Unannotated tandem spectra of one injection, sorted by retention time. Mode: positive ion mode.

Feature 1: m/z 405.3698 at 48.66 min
M/Z:
141.1346,164.9878,167.1635,247.1523,251.1934,265.3152,293.3015,294.3324,295.2059,331.1498,349.4047,359.4046,387.4285,388.4577
Relative:
22,24,43,20,23,37,999,100,36,20,40,21,333,55

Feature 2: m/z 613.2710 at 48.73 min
M/Z:
239.2127,340.0234,595.6838,596.3345
Relative:
465,246,206,999

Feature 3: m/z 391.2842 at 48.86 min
M/Z:
71.0292,113.0541,148.9885,167.0110,261.0081,279.1708
Relative:
125,280,987,222,134,999

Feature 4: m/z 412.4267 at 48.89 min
M/Z:
109.0101,113.0286,123.1370,137.1623,170.9592,179.1755,189.0784,286.3261,299.3652,301.2783,302.2676,326.6720,346.4042,352.4321,354.2178,357.4199,368.4401,382.4187,383.4035,384.3362,393.8956,395.4513
Relative:
28,34,53,31,37,30,47,74,42,999,42,63,50,176,31,70,44,40,56,59,31,532

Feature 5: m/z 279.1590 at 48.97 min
M/Z:
148.9949,163.1879,166.9707,205.0536,223.1826,261.2543
Relative:
432,24,242,999,39,81

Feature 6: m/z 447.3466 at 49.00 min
M/Z:
85.0802,99.0684,141.0599,148.9397,289.1152,307.1815
Relative:
174,129,644,126,999,254

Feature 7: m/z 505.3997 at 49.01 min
M/Z:
130.1687,232.1672,307.3055,308.2883,315.2154,333.3263,375.0912,396.4686,404.4093,407.7796,428.3312,444.5085,445.4731,447.5351,459.5454,461.4878,463.4152,469.5117,470.3425,487.5278,488.4390,496.8412
Relative:
56,50,49,50,78,43,46,40,64,55,70,85,226,40,59,43,103,135,45,999,338,457

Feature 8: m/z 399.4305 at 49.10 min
M/Z:
111.0753,127.1504,129.0526,199.0801,225.0924,245.3014,255.2815,273.2788,299.2201,300.2419,311.3559,339.3554,343.3994,353.3845,382.4232
Relative:
31,24,35,234,20,42,272,72,999,55,74,54,36,101,107

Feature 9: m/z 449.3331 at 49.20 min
M/Z:
85.0600,99.0895,141.0240,142.0376,143.1564,149.0364,149.9901,151.0359,193.1450,289.2209,290.1580,291.2236,307.3035,308.2011,309.2029,337.3616,389.4675,391.4276,407.6970,413.4595,431.4294,432.4843
Relative:
249,221,505,504,141,103,50,112,46,266,999,947,117,300,337,44,55,115,50,102,750,67

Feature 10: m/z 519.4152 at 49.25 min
M/Z:
263.3016,313.2656,374.7455,375.4087,389.3337,400.3012,405.3010,407.3510,416.6725,445.3429,457.5551,459.2798,461.3401,463.5292,477.4241,479.4684,487.5107,500.7646,501.6019,502.5141,503.2851,503.9808
Relative:
49,77,42,60,75,86,57,101,55,100,42,47,173,94,104,45,62,71,999,153,81,77

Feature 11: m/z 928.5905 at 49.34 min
M/Z:
241.2808,287.0838,363.4057,381.3402,468.5111,483.8124,603.8709,625.4512,627.5761,629.5981,643.9070,645.2561,646.4269,664.5535,668.6603,685.6754,686.6409,745.6872,746.6057,767.3886,808.8770,910.7641
Relative:
269,999,288,303,339,347,318,268,277,310,313,495,293,271,326,312,871,268,315,313,380,669

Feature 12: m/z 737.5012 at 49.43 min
M/Z:
91.8581,92.0607,130.0278,184.0731,185.0774,206.2219,308.7607,390.4349,390.8588,552.5117,596.4744,679.0121
Relative:
50,48,52,999,112,50,51,68,60,98,113,55

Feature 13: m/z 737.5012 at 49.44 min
M/Z:
184.0352,185.0023,471.2886,495.3190,549.4688,551.6913,552.5692,563.5187,596.4875,621.3470,639.4265,676.6360,677.5895,679.6199,693.7509,718.7257,719.6252,720.6470
Relative:
125,43,22,20,22,155,999,21,677,21,98,27,65,99,29,64,110,79

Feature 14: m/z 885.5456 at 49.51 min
M/Z:
264.9414,282.9427,441.2620,603.5752,621.4661,625.5860,643.5971
Relative:
36,999,22,498,27,627,69

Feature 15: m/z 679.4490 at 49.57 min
M/Z:
183.9750,184.9991,551.3602,567.3390,607.5167,623.4201
Relative:
183,36,22,183,44,999

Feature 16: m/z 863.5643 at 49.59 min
M/Z:
184.1392,513.9744,539.6898,581.4563,599.4927,603.5931,677.8796,678.7518,679.5344,701.7089,722.6323,724.5610,727.6978,744.3413,759.8041,765.8337,776.5555,777.6287,804.7772,805.8832,845.7320,846.6730
Relative:
51,75,123,295,87,878,108,999,64,86,103,63,55,99,63,52,88,109,203,70,271,118

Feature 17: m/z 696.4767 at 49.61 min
M/Z:
420.2559,476.3054,640.4448,648.5539,679.4457,680.1202
Relative:
23,22,136,234,999,46

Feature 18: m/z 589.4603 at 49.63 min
M/Z:
149.0763,247.2603,265.2630,289.3527,327.4038,383.3732,477.5384,483.6733,501.8782,515.5379,525.8257,529.6355,531.5963,533.5396,543.9465,545.7797,553.7184,554.4651,570.7560,571.6735,572.8217,581.1776
Relative:
83,66,216,107,58,53,54,49,67,50,91,79,970,115,58,60,69,89,242,999,177,66

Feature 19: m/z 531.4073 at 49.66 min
M/Z:
111.1357,125.1418,167.1857,185.2078,273.1745,291.1792,345.2446,475.4066,513.4576
Relative:
66,23,35,32,435,281,999,61,504

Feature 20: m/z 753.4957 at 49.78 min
M/Z:
184.0280,364.2720,379.4529,385.3026,487.2811,497.5121,570.5039,579.4094,597.6561,612.6096,655.6455,666.5790,672.5212,677.6376,678.7325,693.8198,694.7178,695.5858,706.6111,718.3558,735.5052,736.7012
Relative:
745,162,267,321,140,199,200,134,126,409,521,151,140,281,171,695,649,999,565,227,350,460

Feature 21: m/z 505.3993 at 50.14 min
M/Z:
149.0816,223.2747,253.2197,294.1559,379.3753,385.3195,393.4315,410.0309,431.5117,434.3778,442.3209,443.4355,445.4417,446.4578,447.5236,449.1763,459.6969,460.3927,469.5333,487.4418,488.5533,497.1284
Relative:
55,40,66,35,39,65,38,34,64,48,46,70,46,71,174,56,61,38,65,999,230,152

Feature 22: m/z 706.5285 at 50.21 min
M/Z:
183.9997,184.9983,186.0333
Relative:
999,283,107

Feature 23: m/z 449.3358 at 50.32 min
M/Z:
85.0365,86.1205,99.0457,100.1244,123.1171,141.0556,142.0764,143.1248,149.0869,151.0690,289.2129,290.2027,291.2701,307.3097,308.3247,309.3615,333.3280,389.3908,393.3810,405.3616,431.4622,433.2180
Relative:
214,96,148,130,44,737,380,144,60,43,414,584,832,54,137,199,63,75,46,55,999,120

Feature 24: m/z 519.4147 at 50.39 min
M/Z:
257.1907,259.0394,281.3296,283.2197,323.2343,388.0514,403.4927,425.8538,431.4369,443.5042,445.3608,457.4145,459.5096,461.5542,463.2563,474.4056,483.5185,491.5768,501.5203,502.5263,511.2621,513.8472
Relative:
25,26,26,26,49,25,39,32,29,29,31,33,56,112,79,51,66,27,999,79,41,34

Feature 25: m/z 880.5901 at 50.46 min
M/Z:
126.8532,184.0733,307.3709,358.0403,465.2365,509.1986,609.4216,672.5498,768.7432,793.4750
Relative:
52,608,52,53,121,115,46,42,50,999

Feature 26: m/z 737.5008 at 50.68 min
M/Z:
184.0733,185.0763,299.1431,317.1527,327.1739,345.1855,473.1741,552.5114,554.4881,605.3726,639.4397,661.4397
Relative:
227,27,68,30,146,53,25,31,22,59,999,36

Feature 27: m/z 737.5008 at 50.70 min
M/Z:
184.1143,481.3267,551.7839,552.6260,578.7792,596.7305,639.5662,678.8398,679.7089,719.7647
Relative:
44,44,60,371,35,26,999,47,217,50

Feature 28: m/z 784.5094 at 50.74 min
M/Z:
184.0097,207.9288,577.6391,599.5734,600.3659,617.5999,643.5371,686.6216,687.6797,697.5888,724.6903,725.6292,726.7212,741.6461,766.6990,767.5862
Relative:
128,985,782,512,28,84,49,408,30,999,60,84,38,42,37,25

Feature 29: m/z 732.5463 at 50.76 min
M/Z:
184.0080,185.0022,186.0490,578.6758,715.6962
Relative:
999,201,69,125,36

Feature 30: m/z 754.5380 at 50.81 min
M/Z:
184.0069,694.5444,695.5323
Relative:
999,102,115

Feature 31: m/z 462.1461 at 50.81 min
M/Z:
95.0685,96.9592,149.0448,150.0442,151.8124,167.0557,176.9373,207.0295,223.0647,224.0634,225.0432,226.0430,236.0235,325.9803,341.0176,342.0175,343.9949,359.0283,360.0288,402.0717,430.0895,431.1467
Relative:
25,27,343,59,25,62,34,29,48,34,52,38,27,44,321,990,32,326,999,30,356,28

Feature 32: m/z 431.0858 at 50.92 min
M/Z:
341.0346,342.0392,343.0376,359.0216,360.0382,361.0216
Relative:
203,307,999,53,63,225

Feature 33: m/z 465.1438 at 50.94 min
M/Z:
106.0716,148.8845,149.0444,150.0437,151.0411,176.1529,178.1706,267.1373,291.1422,341.0068,342.0184,343.0145,344.0157,360.0284,361.0260,362.0260,432.0865
Relative:
41,45,192,103,123,46,42,44,39,61,218,411,889,205,402,999,429

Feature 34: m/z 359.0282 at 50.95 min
M/Z:
107.1313,163.1653,172.1972,176.8974,204.2260,205.2354,233.1899,241.2949,243.2811,252.2472,260.2122,261.3065,269.2406,271.2077,277.1839,279.1689,285.2759,298.3113,301.3528,311.1574,340.7328,345.0769
Relative:
241,222,453,257,301,216,315,604,536,443,308,477,208,449,248,302,448,519,327,657,999,413

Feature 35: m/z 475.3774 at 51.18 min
M/Z:
109.1008,149.0233,167.0342,266.8566,276.0289,294.0708,307.1106,363.1730,409.3821
Relative:
32,999,30,21,20,21,28,57,24

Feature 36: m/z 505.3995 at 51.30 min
M/Z:
223.2092,279.2743,323.3049,417.0211,421.5190,429.2943,435.7365,441.4572,442.2541,445.3168,446.8870,447.5465,459.5126,460.5514,463.4788,469.5370,474.0643,477.4463,486.4670,487.5421,488.4470,497.0744
Relative:
24,40,32,38,27,28,30,31,46,83,37,102,57,62,36,27,52,35,62,999,136,198

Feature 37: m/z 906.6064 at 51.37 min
M/Z:
279.2021,287.0165,329.3981,355.2366,429.2536,463.4625,522.0892,619.4855,650.9500,687.6620,688.8316,726.6963,819.8358,823.0140,846.7146,848.7283,862.8400,878.8390,884.7191,888.8557,889.9317,898.2916
Relative:
367,328,241,429,609,271,366,252,253,249,224,590,251,420,726,854,228,999,219,768,362,421

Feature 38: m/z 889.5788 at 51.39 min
M/Z:
345.3659,583.4644,605.4194,629.0193,629.6395,647.5779,704.6633,831.6809,871.7491
Relative:
92,35,45,62,999,37,27,32,104

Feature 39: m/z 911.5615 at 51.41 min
M/Z:
282.9587,629.6353,651.6271,669.7540
Relative:
565,251,999,61

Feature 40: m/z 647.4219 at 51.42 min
M/Z:
479.2341,535.2969,591.3592,647.4218
Relative:
109,708,999,678

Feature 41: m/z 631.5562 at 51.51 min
M/Z:
144.9767,158.9858,163.1349,174.0996,201.1235,203.1921,267.1924,268.2630,271.2603,272.2678,289.2015,290.2835,328.2326,341.3743,342.3904,345.2988,346.3131,347.3785,556.5665,557.6471,613.6527,614.6870
Relative:
125,90,156,90,119,100,212,142,178,91,188,245,99,89,113,700,999,204,167,135,251,104

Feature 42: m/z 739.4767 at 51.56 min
M/Z:
184.1283,597.6238,598.6126,641.5696,680.6494,681.7445,721.7478,722.5350
Relative:
21,74,999,135,20,23,29,65

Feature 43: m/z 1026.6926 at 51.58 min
M/Z:
398.3650,415.3697,522.6970,540.6445,684.9957,702.7333,741.7700,846.9257,864.7921,918.8785,940.7634,1008.8880
Relative:
21,21,327,999,40,122,23,24,433,22,21,64

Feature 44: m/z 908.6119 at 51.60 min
M/Z:
217.0402,283.1602,343.1798,429.9466,521.3068,584.5488,591.6151,603.7496,626.2672,627.7661,631.7819,649.6484,653.9356,656.6420,736.5366,821.8409,843.7932,848.7462,850.6349,863.4445,890.7095,891.7468
Relative:
167,567,107,93,99,89,107,409,82,93,130,999,87,68,279,72,119,138,68,138,89,222

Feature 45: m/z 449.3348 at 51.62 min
M/Z:
99.1342,100.0935,141.0928,142.1727,143.1286,150.0486,163.1683,219.2782,289.3219,290.2909,291.2422,307.3209,308.3315,309.3026,361.4108,389.4760,390.4487,391.3525,404.3878,413.5061,432.4943,433.1397
Relative:
269,110,999,742,169,101,68,61,422,870,883,123,169,441,61,111,83,148,99,327,148,759

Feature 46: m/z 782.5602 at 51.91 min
M/Z:
184.0094,185.0323,185.9658,262.0166,528.4353,599.6381,628.6302,641.5406,695.6666,723.5762,724.5994,764.5025,765.6303
Relative:
999,198,83,25,22,116,147,22,26,623,39,47,65

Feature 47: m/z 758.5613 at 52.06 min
M/Z:
184.0454,185.0461,186.0206,281.0162,503.2866,604.7024,699.6019,741.6646
Relative:
999,149,70,21,31,130,30,27

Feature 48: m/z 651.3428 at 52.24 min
M/Z:
277.2365,295.2219,295.8266,321.9894,633.3533,634.3207
Relative:
102,862,25,431,231,999

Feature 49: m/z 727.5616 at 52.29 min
M/Z:
146.9818,542.4907,543.4944,544.4969,666.4827,667.4868,668.4898,727.5646
Relative:
110,117,385,723,21,343,999,233

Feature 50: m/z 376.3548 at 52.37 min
M/Z:
109.0905,209.1296,209.7809,292.2009,293.1867,302.1863,358.2500
Relative:
133,194,167,630,746,999,186

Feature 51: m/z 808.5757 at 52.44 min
M/Z:
183.9557,184.9653,185.9298,625.6011,650.5773,748.6522,749.5635
Relative:
999,183,45,28,22,32,142

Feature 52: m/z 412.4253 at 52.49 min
M/Z:
95.0853,97.9653,111.1174,128.8564,130.0573,137.0791,171.0050,172.8764,184.9938,189.0157,217.2127,265.2569,295.3455,300.3261,301.1406,324.3646,366.4090,370.3674,394.4044
Relative:
35,30,33,28,34,24,133,35,27,321,28,30,39,206,999,54,562,289,270

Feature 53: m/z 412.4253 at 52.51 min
M/Z:
95.1009,128.0931,189.0923,244.0400,282.2993,301.2497,309.3289,327.3652,342.2550,352.3700,367.3459,370.3538,374.3963,376.3405,377.3324,383.2302,384.4349,385.4030,394.4351,395.3563,402.9225,404.2641
Relative:
29,29,54,22,25,331,20,31,23,58,29,391,22,21,49,145,371,21,999,207,28,40

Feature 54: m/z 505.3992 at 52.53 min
M/Z:
167.0976,233.2087,235.2155,239.2440,337.3538,351.2758,365.2980,393.7068,431.4401,446.4357,447.4195,449.5238,458.7717,461.5646,463.7003,469.6930,473.6879,477.5708,480.1487,487.5468,488.5603,497.2674
Relative:
24,39,46,43,28,28,27,26,61,32,92,51,30,24,24,51,35,45,24,999,202,64

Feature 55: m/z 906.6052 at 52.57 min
M/Z:
326.3718,341.1221,383.4417,388.0752,429.1561,438.3923,504.1883,575.5262,600.4291,648.4664,650.5038,665.8238,676.2260,846.6784,847.2834,847.9434,848.7633,850.1642,860.9510,888.2252,888.8953,889.7343
Relative:
180,210,123,266,197,155,132,190,183,166,134,120,182,343,189,379,999,116,168,158,463,519

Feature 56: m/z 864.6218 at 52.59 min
M/Z:
522.6375,540.6038,541.2241,679.6268,702.6845,805.7130,806.7607,846.7667,847.7269
Relative:
54,999,38,243,96,20,205,44,28

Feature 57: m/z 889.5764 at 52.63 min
M/Z:
120.0139,153.8287,184.0727,283.0186,284.0229,285.0219,290.2682,313.2861,408.2696,413.7901,486.1077,498.9523,607.5568,659.6737,718.9814
Relative:
65,58,326,999,284,224,52,63,61,71,68,60,178,57,70

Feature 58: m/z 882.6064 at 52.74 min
M/Z:
184.1023,186.0690,275.1817,283.2562,286.0948,504.3799,507.5351,527.3426,697.2711,699.7797,744.5942,762.4279,780.6218,795.6912,796.6291,807.7839,822.6364,823.8318,824.5598,837.7186,838.7631,864.8909
Relative:
197,103,133,102,146,192,190,156,123,147,148,133,86,999,130,341,877,141,189,123,102,240

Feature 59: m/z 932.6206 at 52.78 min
M/Z:
287.0941,471.4271,485.1858,486.2493,604.3630,643.5483,648.6737,649.5445,655.9501,660.0512,691.2119,762.4692,770.7116,783.6968,843.6414,856.8804,869.8126,872.8140,873.6215,874.9528,878.3889,915.0379
Relative:
999,163,172,171,137,177,135,366,128,128,165,151,486,121,164,152,123,156,258,446,126,236

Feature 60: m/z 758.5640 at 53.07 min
M/Z:
183.9812,184.9697,185.9817,538.6345,604.6369,682.5712,699.6807,700.6160,740.8346
Relative:
999,199,64,25,59,202,55,185,21

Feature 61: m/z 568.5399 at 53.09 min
M/Z:
271.1566,297.2531,400.4597,403.4011,415.1806,429.3539,480.5450,485.3983,508.1712,509.0561,510.3476,512.4785,513.4692,522.5295,523.6091,524.8173,526.6409,533.5809,536.5259,550.4671,551.6027,560.6385
Relative:
80,61,80,59,51,88,50,55,53,122,263,79,235,52,617,74,141,96,50,656,999,48

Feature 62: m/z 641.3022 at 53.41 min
M/Z:
249.2206,267.2439,340.0350,622.1311,624.2552
Relative:
49,612,259,22,999

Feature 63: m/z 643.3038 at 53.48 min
M/Z:
249.2515,267.2215,268.2443,269.2445,340.0195,341.1773,342.0346,359.4013,624.5295,626.1881
Relative:
28,375,145,131,76,55,165,26,52,999

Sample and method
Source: Homo sapiens
Mass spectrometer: LTQ Orbitrap Velos
Run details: material: primary lung fibroblasts; treatment: mock infection (no virus); method: lipidomics LC-MS/MS, positive mode, HSS T3, LTQ Orbitrap Velos; time: 24 h
Data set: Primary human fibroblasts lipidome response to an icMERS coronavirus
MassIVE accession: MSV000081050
